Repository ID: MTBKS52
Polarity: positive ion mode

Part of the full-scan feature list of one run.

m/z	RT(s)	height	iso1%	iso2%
186.954	6	2.8e1	-	-
128.950	7	3.4e1	-	-
158.000	7	2.3e1	-	-
117.939	10	2.5e1	-	-
128.954	13	3.9e1	-	-
145.930	13	2.1e1	-	-
186.957	14	2.2e1	-	-
145.932	17	2.5e1	-	-
145.935	19	2.3e1	-	-
102.018	24	1.6e1	-	-
186.953	25	2.8e1	-	-
112.962	27	1.6e1	-	-
130.968	28	4.8e1	-	-
143.959	30	2.2e1	-	-
186.957	31	2.0e1	-	-
145.931	31	2.0e1	-	-
117.939	34	2.6e1	-	-
186.953	38	2.5e1	-	-
145.936	39	2.9e1	-	-
130.968	39	3.5e1	-	-
146.166	41	6.9e1	-	-
442.851	42	5.6e1	-	-
683.769	42	4.5e1	-	-
152.038	42	3.1e1	-	-
441.846	43	8.7e1	-	-
614.827	43	8.2e1	-	-
674.769	43	8.2e1	-	-
754.798	43	8.1e1	-	-
611.845	43	7.8e1	-	-
870.753	43	6.3e1	-	-
498.874	43	6.3e1	-	-
100.030	43	5.9e1	-	-
785.741	43	5.7e1	-	-
453.864	43	5.4e1	-	-
298.932	43	5.4e1	-	-
497.873	43	5.4e1	-	-
727.798	43	5.1e1	-	-
868.758	43	5.1e1	-	-
301.884	43	5.0e1	-	-
786.745	43	4.8e1	-	-
110.320	43	4.6e1	-	-
752.794	43	4.3e1	-	-
900.725	43	4.1e1	-	-
133.000	43	3.7e1	-	-
115.993	43	3.6e1	-	-
898.719	43	3.5e1	-	-
265.920	43	3.2e1	-	-
840.766	43	3.0e1	-	-
711.742	43	2.9e1	-	-
957.706	43	2.7e1	-	-
110.267	43	2.5e1	-	-
884.229	43	1.9e1	-	-
156.015	43	1.8e1	-	-
1102.656	43	1.6e1	-	-
296.930	43	8.8e1	-	-
755.783	43	8.8e1	73	-
610.835	43	8.6e1	-	-
557.816	43	8.4e1	-	-
450.872	43	7.9e1	-	-
481.825	43	7.4e1	-	-
215.907	43	7.2e1	-	-
585.850	43	5.7e1	-	-
582.850	43	5.4e1	-	-
117.951	43	4.4e1	-	-
787.738	43	4.1e1	-	-
698.799	43	3.8e1	-	-
105.010	43	3.8e1	-	-
446.790	43	3.6e1	-	-
297.925	43	3.6e1	-	-
243.008	43	3.4e1	-	-
731.713	43	3.1e1	-	-
454.873	43	3.1e1	-	-
110.683	43	3.1e1	-	-
110.548	43	2.3e1	-	-
885.712	43	1.9e1	-	-
473.801	43	1.9e1	-	-
1028.666	43	1.6e1	-	-
525.870	44	9.0e1	-	-
583.851	44	5.3e1	-	-
615.811	44	5.0e1	-	-
567.795	44	3.9e1	-	-
123.045	44	3.9e1	-	-
367.860	44	3.5e1	-	-
116.988	44	3.3e1	-	-
1129.636	44	2.7e1	-	-
529.838	44	5.5e1	-	-
594.692	46	7.8e1	-	-
512.742	46	7.0e1	-	-
776.520	47	8.4e1	-	-
794.507	48	8.6e1	-	-
985.429	48	4.4e1	-	-
399.119	50	6.3e1	-	-
336.930	50	5.3e1	-	-
566.672	50	3.2e1	-	-
134.048	51	7.7e1	-	-
120.069	51	6.8e1	-	-
298.981	51	5.7e1	-	-
131.056	51	6.5e1	-	-
247.054	51	2.4e1	-	-
252.966	52	7.9e1	-	-
249.031	52	7.6e1	-	-
118.091	52	3.4e1	-	-
159.054	53	4.9e1	-	-
115.041	55	3.1e1	-	-
217.122	56	7.6e1	-	-
163.058	56	7.4e1	-	-
367.086	56	6.0e1	-	-
696.665	56	5.3e1	86	-
867.709	56	4.7e1	-	-
115.045	56	3.2e1	-	-
332.121	56	9.2e1	-	-
146.095	56	7.5e1	-	-
475.144	56	6.5e1	-	-
614.107	56	3.6e1	-	-
381.520	56	3.2e1	-	-
189.037	56	2.8e1	-	-
1050.231	56	2.5e1	-	-
265.004	57	7.4e1	-	-
805.116	57	6.4e1	-	-
448.136	57	4.2e1	-	-
728.083	57	4.1e1	-	-
576.051	57	4.0e1	-	-
304.142	57	3.0e1	-	-
843.075	57	5.6e1	-	-
396.006	57	4.8e1	-	-
314.960	57	3.6e1	-	-
499.082	58	4.8e1	-	-
1239.065	58	4.5e1	-	-
585.061	58	7.1e1	-	-
570.093	58	2.3e1	-	-
607.042	59	8.3e1	-	-
169.010	59	7.5e1	-	-
569.076	59	5.9e1	-	-
134.050	59	3.8e1	-	-
143.037	59	3.0e1	-	-
758.931	59	2.8e1	-	-
366.093	59	7.7e1	-	-
455.083	59	4.2e1	-	-
261.048	60	8.4e1	-	-
293.049	60	3.2e1	-	-
845.070	60	1.7e1	-	-
116.040	60	1.5e1	-	-
174.889	60	2.8e1	-	-
219.018	60	2.2e1	-	-
565.009	61	2.2e1	-	-
739.102	61	2.0e1	-	-
454.980	61	1.6e1	-	-
476.128	62	3.9e1	-	-
738.097	62	2.2e1	-	-
105.113	62	1.9e1	-	-
261.041	63	5.4e1	-	-
123.050	63	2.3e1	-	-
396.011	63	3.8e1	-	-
494.987	63	3.6e1	-	-
123.047	63	2.9e1	-	-
279.026	63	2.3e1	-	-
367.085	63	1.9e1	-	-
396.007	64	3.3e1	-	-
118.089	64	2.7e1	-	-
184.071	64	1.8e1	-	-
175.116	65	2.1e1	-	-
305.983	66	1.6e1	-	-
242.987	66	5.2e1	-	-
134.048	66	3.2e1	-	-
157.012	68	4.5e1	-	-
322.956	68	3.2e1	-	-
127.038	68	2.3e1	-	-
275.984	68	3.3e1	-	-
543.082	68	2.2e1	-	-
277.955	69	5.4e1	-	-
165.053	71	3.3e1	-	-
143.034	71	1.7e1	-	-
139.006	72	4.3e1	-	-
543.091	73	6.0e1	-	-
325.025	73	4.8e1	-	-
230.988	73	4.5e1	-	-
437.954	73	1.7e1	-	-
215.014	74	3.8e1	-	-
589.017	75	2.8e1	-	-
111.011	75	2.2e1	-	-
425.978	75	2.0e1	-	-
544.031	76	2.1e1	-	-
383.056	76	5.2e1	27	-
247.036	77	6.3e1	-	-
141.961	77	2.4e1	-	-
265.004	77	1.7e1	-	-
514.088	78	5.3e1	-	-
157.016	78	3.7e1	-	-
127.039	78	2.6e1	-	-
247.041	78	4.4e1	-	-
152.055	79	6.7e1	-	-
460.171	79	5.7e1	-	-
217.122	79	6.7e1	-	-
386.007	79	4.9e1	-	-
115.042	79	2.6e1	-	-
189.033	79	2.5e1	-	-
145.966	79	2.0e1	-	-
136.064	80	7.3e1	-	-
147.072	80	1.6e1	-	-
393.958	81	4.6e1	-	-
